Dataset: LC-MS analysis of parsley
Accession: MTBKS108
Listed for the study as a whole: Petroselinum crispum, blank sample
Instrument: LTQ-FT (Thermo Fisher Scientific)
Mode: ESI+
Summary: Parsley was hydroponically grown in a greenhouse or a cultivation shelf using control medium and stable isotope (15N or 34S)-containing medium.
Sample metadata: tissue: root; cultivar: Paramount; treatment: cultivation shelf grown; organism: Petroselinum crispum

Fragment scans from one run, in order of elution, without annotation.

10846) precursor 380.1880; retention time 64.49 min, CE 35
strong (>30%): 241.1170 363.3914 364.2796
medium (5-30%): 124.0234 176.0524 242.2211 243.1096 275.1542 276.0942 277.2704 294.2108 317.7864 323.2182 346.1752 349.2571 353.0696 359.6740 365.4317

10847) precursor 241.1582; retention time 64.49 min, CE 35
strong (>30%): 128.9818 143.0177 167.0484 181.0547
medium (5-30%): 117.0566 125.0011 131.0094 141.0241 155.0133 157.0226 169.0433 170.9999 183.0288 184.9633 195.1618 197.1200 199.0807 223.1496

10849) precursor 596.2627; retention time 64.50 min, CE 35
strong (>30%): 552.3931 564.2433
medium (5-30%): 435.2001 466.3101 489.2658 520.4091 521.2737 578.3344

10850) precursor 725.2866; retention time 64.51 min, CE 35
strong (>30%): 596.3674
medium (5-30%): 578.3292
weak (<5%): 270.3066 398.2488 527.3395 707.3450

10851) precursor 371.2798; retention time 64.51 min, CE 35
strong (>30%): 286.2491 354.2796
medium (5-30%): 148.0937 174.0905 204.1147 312.3847 325.3342 329.3164
weak (<5%): 214.1638 270.2455 311.3719

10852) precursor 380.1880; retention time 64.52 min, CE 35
strong (>30%): 241.2137 277.2045 363.3610 364.2935
medium (5-30%): 122.0116 123.9888 129.1702 242.1984 243.1725 261.2136 275.2531 276.2991 295.2099 317.7287 346.3333 349.3259 359.9298 373.4055

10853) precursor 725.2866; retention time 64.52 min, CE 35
strong (>30%): 596.3747 597.3487
medium (5-30%): 527.2741 578.3578 579.4074
weak (<5%): 270.2083 398.1795 707.3890

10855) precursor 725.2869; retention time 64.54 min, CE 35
strong (>30%): 596.3726
medium (5-30%): 578.3418
weak (<5%): 270.2378 398.3037 527.4387 707.4813

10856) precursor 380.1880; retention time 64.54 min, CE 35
strong (>30%): 241.2002 277.2708 363.2729 364.2701
medium (5-30%): 122.0769 123.9544 130.1169 242.2654 243.1931 275.1996 276.2074 295.1541 317.8062 335.1138 336.2226 360.0454 362.1881 373.6975

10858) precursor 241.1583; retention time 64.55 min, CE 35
strong (>30%): 129.0502 142.9963 167.0118 181.0639
medium (5-30%): 117.0717 125.0769 130.9865 141.0666 155.0997 157.0434 169.0772 171.0816 183.0667 185.1537 195.1047 197.0058 199.1262 223.1342

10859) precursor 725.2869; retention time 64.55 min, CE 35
strong (>30%): 596.3721 597.3497
medium (5-30%): 527.2717 578.3162 579.3670
weak (<5%): 270.1585 398.3177 707.3479

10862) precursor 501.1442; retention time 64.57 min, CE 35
strong (>30%): 320.9019 338.9891 482.9286
medium (5-30%): 145.0286 163.0384 302.8939 324.9353 427.2694 465.1160 483.7063 491.8065
weak (<5%): 319.8089 338.3677 428.1170 446.6912 454.4805

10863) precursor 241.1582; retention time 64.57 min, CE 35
strong (>30%): 128.9763 143.0025 167.0862 180.9904
medium (5-30%): 111.1023 117.0500 125.0175 131.0966 141.0793 155.0293 157.0193 169.0035 171.0582 183.0505 185.0455 195.0445 197.1086 223.0947

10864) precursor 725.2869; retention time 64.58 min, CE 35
strong (>30%): 596.3094 597.3845
medium (5-30%): 270.1902 527.2206 578.3246 579.4233
weak (<5%): 398.1920

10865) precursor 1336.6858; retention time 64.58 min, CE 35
strong (>30%): 599.6422 1144.5447 1292.0798

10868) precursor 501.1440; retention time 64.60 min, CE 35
strong (>30%): 320.9994 339.0321 482.8937
medium (5-30%): 162.9909 285.0751 303.0282 320.2557 324.8968 447.0735 465.1465 482.2613
weak (<5%): 338.3403 427.4404 492.3147

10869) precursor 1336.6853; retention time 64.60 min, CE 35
strong (>30%): 1090.5686

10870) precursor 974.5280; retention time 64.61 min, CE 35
strong (>30%): 481.1940 625.2175 640.3088 664.4396 846.0246 899.9026 942.4822 956.6516
medium (5-30%): 410.4049 534.2781 552.9628 624.2460 645.2319 843.1748 875.4536 929.9931 955.9216 960.8508

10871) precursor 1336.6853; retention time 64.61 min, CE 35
strong (>30%): 753.6393 1157.5292 1263.7786

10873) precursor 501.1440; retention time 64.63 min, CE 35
strong (>30%): 162.8514 321.0721 324.9013 338.9368 482.8736
medium (5-30%): 284.9573 303.0386 338.2850 465.0450 482.0778
weak (<5%): 446.7314

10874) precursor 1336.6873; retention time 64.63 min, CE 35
strong (>30%): 1258.3220

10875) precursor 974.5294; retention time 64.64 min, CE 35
strong (>30%): 351.3209 565.5354 580.4566 633.3322 714.4488 731.9138 812.5547 826.7371 853.2670 894.6066
medium (5-30%): 617.6626 711.7903 742.3712 776.7686 798.6384 825.7112 827.4257 956.4545

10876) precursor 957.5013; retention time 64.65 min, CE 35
strong (>30%): 401.2102 759.6481 770.6707 792.2787 833.6664 899.6567 913.2181 921.6706 923.8344 927.2080 938.5232
medium (5-30%): 689.3018 711.5379 744.1183 752.5499 843.9836 895.7186 939.8117

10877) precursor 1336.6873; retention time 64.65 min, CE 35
strong (>30%): 820.9908 1189.8054 1205.0852 1318.7216

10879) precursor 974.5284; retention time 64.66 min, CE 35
strong (>30%): 347.2917 371.6743 532.1695 742.3463 845.1990 871.9738 921.2080 956.4592
medium (5-30%): 495.4520 605.5472 651.7375 658.7672 763.5805 799.7966 811.5027 812.6246 827.3975 931.7665

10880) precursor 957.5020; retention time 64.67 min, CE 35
strong (>30%): 369.0386 413.4597 419.2007 803.6489 810.5084 813.6494 817.5774 827.4499 896.8165 897.6030 938.6713 939.5957
medium (5-30%): 605.6243 678.6979 760.8145 764.9224 782.7427 789.3194

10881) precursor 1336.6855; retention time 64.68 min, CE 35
strong (>30%): 473.0300 1292.6504 1319.6097

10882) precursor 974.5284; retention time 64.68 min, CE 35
strong (>30%): 351.3611 446.1742 653.1509 794.5167 844.6371 912.8333 939.1461 946.8469 956.3126
medium (5-30%): 414.9665 455.5350 639.1776 651.5323 683.4251 783.5590 893.1005 894.6130 934.9236

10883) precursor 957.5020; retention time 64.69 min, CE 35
strong (>30%): 664.9727 678.1421 684.3911 692.2142 776.5573 803.3528 829.3839 898.4476 908.6452 913.8154 939.7713 940.9568
medium (5-30%): 511.6022 575.4761 716.4980 781.8120 811.1742 922.3313

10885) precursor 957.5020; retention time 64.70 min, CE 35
strong (>30%): 421.1956 506.9550 540.3089 560.7603 615.4471 653.3076 676.7054 729.6064 863.2437 901.4598 902.1679 908.2278 911.9387 914.1890 925.5976 938.4494 939.7669
medium (5-30%): 828.7539

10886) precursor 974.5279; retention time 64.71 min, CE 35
strong (>30%): 331.1715 496.5161 812.1519 815.7465 868.8555 939.1477 957.3448
medium (5-30%): 284.7947 378.0988 501.2056 541.3903 593.4063 612.5292 627.6376 828.2280 887.1309 889.8102 899.0233

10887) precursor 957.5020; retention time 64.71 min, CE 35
strong (>30%): 384.3444 577.4033 685.5029 697.6954 788.4061 926.5983 940.5489
medium (5-30%): 514.6873 615.5626 779.5090 783.5711 794.2449 820.3101 837.7480 882.2873 883.8873 912.6053 939.6206

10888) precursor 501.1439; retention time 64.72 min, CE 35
strong (>30%): 321.6759 484.0765
medium (5-30%): 162.9869 304.0555 320.2948 325.0294 325.9939 338.8939 339.9195 426.9100 447.8935 458.5162 460.8462 461.8827 465.3638 466.4515 483.4188 485.3931

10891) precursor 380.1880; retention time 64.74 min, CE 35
strong (>30%): 241.1817 275.1614 362.2147
medium (5-30%): 121.9133 129.0367 143.0084 273.1437 316.2800 334.2192
weak (<5%): 130.0396 167.0077 171.1268 176.0916 181.1804

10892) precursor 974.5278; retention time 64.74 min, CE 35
strong (>30%): 539.2485 635.4702 718.3049 828.0108 832.0151 846.6766 913.5237 961.4480
medium (5-30%): 500.9067 565.0143 729.9356 772.7126 901.9921 925.3076 929.5835 939.2651 947.9354 957.5092

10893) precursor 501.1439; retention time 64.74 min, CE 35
strong (>30%): 321.9890 339.9456 483.5813 484.2730
medium (5-30%): 162.8915 164.0162 302.7802 304.0890 321.2892 326.0793 338.8393 399.2294 430.2058 458.2330 464.0851 466.0838 485.2045 495.1118

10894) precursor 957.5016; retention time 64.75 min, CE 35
strong (>30%): 303.1220 415.4654 434.4137 480.2968 826.9767 927.0373 940.5731
medium (5-30%): 316.3028 473.1207 581.4875 665.4180 702.6774 734.6568 912.1241

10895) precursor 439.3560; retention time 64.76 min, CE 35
strong (>30%): 191.1254 203.1756 393.4685
medium (5-30%): 189.1859 201.2194 205.2362 217.1476 231.2531 245.2745 247.2119 249.1145 261.2598 379.0457 421.2918
weak (<5%): 135.0762 147.0664 277.0283 287.3409

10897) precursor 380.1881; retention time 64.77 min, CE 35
strong (>30%): 241.2272 275.1830 362.2105
medium (5-30%): 121.9823 129.0099 175.9698 273.2717 334.2449
weak (<5%): 130.0491 143.1199 166.9971 181.1586 316.3248

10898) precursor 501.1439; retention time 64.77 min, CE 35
strong (>30%): 340.1349 483.3798 484.2631
medium (5-30%): 144.9387 163.9289 304.0937 322.3050 331.3120 355.2521 389.4328 399.2592 428.3319 443.4066 458.1718 466.1337 470.7670 481.0375 493.1234

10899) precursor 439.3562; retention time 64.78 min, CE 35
strong (>30%): 191.1622 203.1430 393.4779
medium (5-30%): 189.2178 201.1653 205.2234 217.2227 245.2956 247.1749 249.1558 261.1581 277.0713 379.2238 421.4176
weak (<5%): 135.1457 147.0802 215.0720 287.2971

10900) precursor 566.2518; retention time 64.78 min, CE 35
strong (>30%): 419.1860 437.2738 548.2429
medium (5-30%): 179.0494 233.0537 271.1022 273.1691 274.1531 275.1527 316.2943 388.3643 401.2650 404.2573 420.1099 436.3636 473.2812 491.4163
weak (<5%): 272.1627

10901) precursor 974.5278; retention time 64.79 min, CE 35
strong (>30%): 439.3000 714.3322 757.6057 764.7226 814.5759 834.3655 895.2816 901.2276 915.5681 920.7602 927.4015 932.8637 958.1738
medium (5-30%): 362.2657 423.3488 497.0092 703.8890 959.3976

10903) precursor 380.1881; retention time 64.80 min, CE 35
strong (>30%): 241.2325 275.1477 362.2666
medium (5-30%): 121.9947 129.0129 143.0878 176.0458 180.9737 273.1913 316.2350 334.2753
weak (<5%): 148.0385 158.0579 171.1335 259.2723 293.2832

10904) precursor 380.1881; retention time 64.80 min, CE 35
strong (>30%): 334.2708 362.2242 363.3002
medium (5-30%): 122.0046 161.0478 234.1356 241.2011 242.1384 263.1964 264.1992 275.2307 276.2695 282.2202 293.2471 308.1328 326.3790 335.3404 352.4084

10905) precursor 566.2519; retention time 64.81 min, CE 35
strong (>30%): 419.2548 437.3105 548.2569
medium (5-30%): 179.0398 259.2411 271.0721 273.2028 274.1635 275.1700 316.2922 401.2156 404.2654 420.3647 436.3508 473.3525 491.3464
weak (<5%): 291.2350 490.1948

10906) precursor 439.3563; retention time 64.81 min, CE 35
strong (>30%): 191.1758 203.2311 393.4033
medium (5-30%): 189.1736 201.1130 205.0580 217.1292 231.1617 245.2305 247.1559 249.1151 261.1466 276.9155 379.0527 421.3893
weak (<5%): 135.0199 287.3049 315.3300

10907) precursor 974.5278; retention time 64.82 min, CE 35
strong (>30%): 644.2735 814.5855 829.2762 875.8049 958.5261
medium (5-30%): 441.3540 497.2561 565.5424 590.8616 726.4471 778.3331 859.0953 880.2564 888.5922 901.5858 953.3323 954.0002 959.6465

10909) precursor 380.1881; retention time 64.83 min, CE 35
strong (>30%): 334.2126 335.2519 363.3040
medium (5-30%): 122.0635 193.1344 210.8867 234.2055 242.1336 251.9686 264.1691 265.0606 274.2794 278.3428 282.2442 309.8480 323.3203 339.7737 362.2268

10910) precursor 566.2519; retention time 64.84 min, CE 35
strong (>30%): 419.2515 437.3516 548.2441
medium (5-30%): 179.0987 259.2354 270.9825 272.1766 273.1613 274.1154 275.2403 316.2991 401.2648 404.1938 420.2341 435.4901 436.3666 473.3556 491.3405

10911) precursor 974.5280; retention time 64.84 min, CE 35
strong (>30%): 547.6982 557.4931 584.6154 619.2480 726.3617 773.8703 811.4930 865.9506 878.1588 882.3358 914.2789 930.6247 932.4263 944.5926 958.4488
medium (5-30%): 588.1994 723.5182 940.5173

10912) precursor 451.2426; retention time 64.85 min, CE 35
strong (>30%): 291.1764 305.1774 415.3776 417.2843 419.4204 433.3583
medium (5-30%): 262.8815 272.0718 273.1801 300.1234 304.2515 307.2347 318.2975 401.2732 416.3069 432.4624 434.3882 441.7162

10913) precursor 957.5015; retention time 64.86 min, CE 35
strong (>30%): 294.2970 535.1467 538.7695 582.9677 776.7850 811.6760 830.6662 901.6843 914.5330 936.8118 941.7170
medium (5-30%): 277.2399 669.8725 797.4023 859.7537 877.2421 899.5766 915.7272

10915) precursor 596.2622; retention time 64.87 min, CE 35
strong (>30%): 564.2301
medium (5-30%): 363.3379 435.2867 552.3784
weak (<5%): 520.2470 521.2823 578.3318

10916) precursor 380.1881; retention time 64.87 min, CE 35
strong (>30%): 241.0489 334.2067 362.2404 363.2510
medium (5-30%): 122.0105 222.1670 226.0966 242.2379 264.2273 275.2272 276.1223 282.1381 293.3565 308.3029 321.3350 335.2480 345.2910 352.3327

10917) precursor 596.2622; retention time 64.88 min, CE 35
strong (>30%): 564.2023 565.2691
medium (5-30%): 363.2780 435.2203 521.2876 552.3795 553.4072 578.2694
weak (<5%): 364.4145 436.2681 467.2885 520.3492 579.3511

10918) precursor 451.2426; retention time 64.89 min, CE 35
strong (>30%): 290.9783 304.2476 305.2264 417.3380 419.1646 432.5008 433.3371
medium (5-30%): 235.2473 272.2526 273.2424 300.2888 322.0743 358.3365 373.1547 401.3693 407.1466 415.3144 416.3324

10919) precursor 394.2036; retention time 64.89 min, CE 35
strong (>30%): 376.2487
medium (5-30%): 241.2059 275.1552 330.1736 332.3583 348.2610
weak (<5%): 136.0708 199.1625 358.2610

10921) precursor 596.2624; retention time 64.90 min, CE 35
strong (>30%): 564.2885
medium (5-30%): 363.2604 435.2480 552.4922
weak (<5%): 521.3757 578.3738

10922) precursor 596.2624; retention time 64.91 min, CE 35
strong (>30%): 564.2643 565.3485
medium (5-30%): 363.3253 435.4034 521.3891 552.3635 578.3067 579.4496
weak (<5%): 364.3238 467.3235 553.3442

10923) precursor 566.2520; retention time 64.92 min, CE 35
strong (>30%): 259.1440 419.2727 420.3461 437.1982 491.3198 548.3271 549.3464
medium (5-30%): 179.1097 273.1900 274.1650 275.1522 291.2432 334.1442 401.2609 404.3796 438.2903 473.2880 492.3172

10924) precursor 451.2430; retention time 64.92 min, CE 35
strong (>30%): 291.1962 305.2925 417.3739 419.3157 432.6588 433.3913
medium (5-30%): 235.2846 273.1066 277.1621 307.3517 391.8193 401.1552 402.3511 405.2829 415.2592 416.3724 434.3435 442.0181

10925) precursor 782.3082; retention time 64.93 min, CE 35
strong (>30%): 653.4892
medium (5-30%): 359.1005 377.2206 506.3600 578.2363 635.3182 707.2623
weak (<5%): 277.1888 285.2143 302.1320 327.1694 763.7696 764.6155

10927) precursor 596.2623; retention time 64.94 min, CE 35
strong (>30%): 564.1979
medium (5-30%): 435.2547 552.4124
weak (<5%): 363.2705 467.3826 578.3364

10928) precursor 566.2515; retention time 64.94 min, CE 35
strong (>30%): 421.3851
medium (5-30%): 420.4669 438.2151 439.3314 493.3305 549.3478 550.3728
weak (<5%): 259.1799 336.1874 419.2792

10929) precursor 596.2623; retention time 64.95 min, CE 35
strong (>30%): 564.2146 565.3560
medium (5-30%): 435.2306 467.3101 552.3755 578.3391 579.3347
weak (<5%): 363.3292 364.2939 436.2019 521.2990 553.3670

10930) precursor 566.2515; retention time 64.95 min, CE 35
strong (>30%): 259.1502 419.2776 420.2587 437.2549 548.3207 549.2658
medium (5-30%): 231.1420 260.1834 275.1393 316.1973 334.1158 344.2318 401.3328 404.2515 438.2545 473.3035 491.2789 492.3300

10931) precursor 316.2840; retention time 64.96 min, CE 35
strong (>30%): 280.2870 298.3358
medium (5-30%): 262.3263
weak (<5%): 263.2898

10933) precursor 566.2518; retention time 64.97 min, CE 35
strong (>30%): 421.2418
medium (5-30%): 439.2012 493.3261 549.3256 550.2725
weak (<5%): 438.2486

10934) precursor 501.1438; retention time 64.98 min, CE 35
strong (>30%): 320.8878 324.9381 338.8655 482.6939 483.3810
medium (5-30%): 144.9098 163.0526 197.0219 303.0307 320.0054 370.7410 441.5250 455.3771 457.5252 465.3051 471.3050 475.5165 492.1836

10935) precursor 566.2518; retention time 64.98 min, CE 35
strong (>30%): 259.1609 419.2849 420.2419 437.1858 491.3057 548.3140 549.2984
medium (5-30%): 231.1331 260.1938 274.1151 291.1526 316.2108 334.1643 401.2892 404.3159 438.1883 473.2988 492.3735

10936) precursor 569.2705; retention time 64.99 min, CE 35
strong (>30%): 421.2905 422.3068
medium (5-30%): 439.1347 493.2886
weak (<5%): 440.2811 550.2934

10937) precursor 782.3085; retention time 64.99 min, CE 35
strong (>30%): 653.5169
medium (5-30%): 277.1367 302.0532 359.2205 377.1862 506.3306 578.2283 635.3953 652.7626 707.3517 764.5149
weak (<5%): 284.9253

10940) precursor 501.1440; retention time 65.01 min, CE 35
strong (>30%): 163.0022 320.8166 338.9637 482.3508 483.0869 492.0724
medium (5-30%): 303.0800 324.6695 329.2216 343.1472 409.7299 427.4874 431.8933 458.2533 463.5285 465.0261 484.2557 484.9519
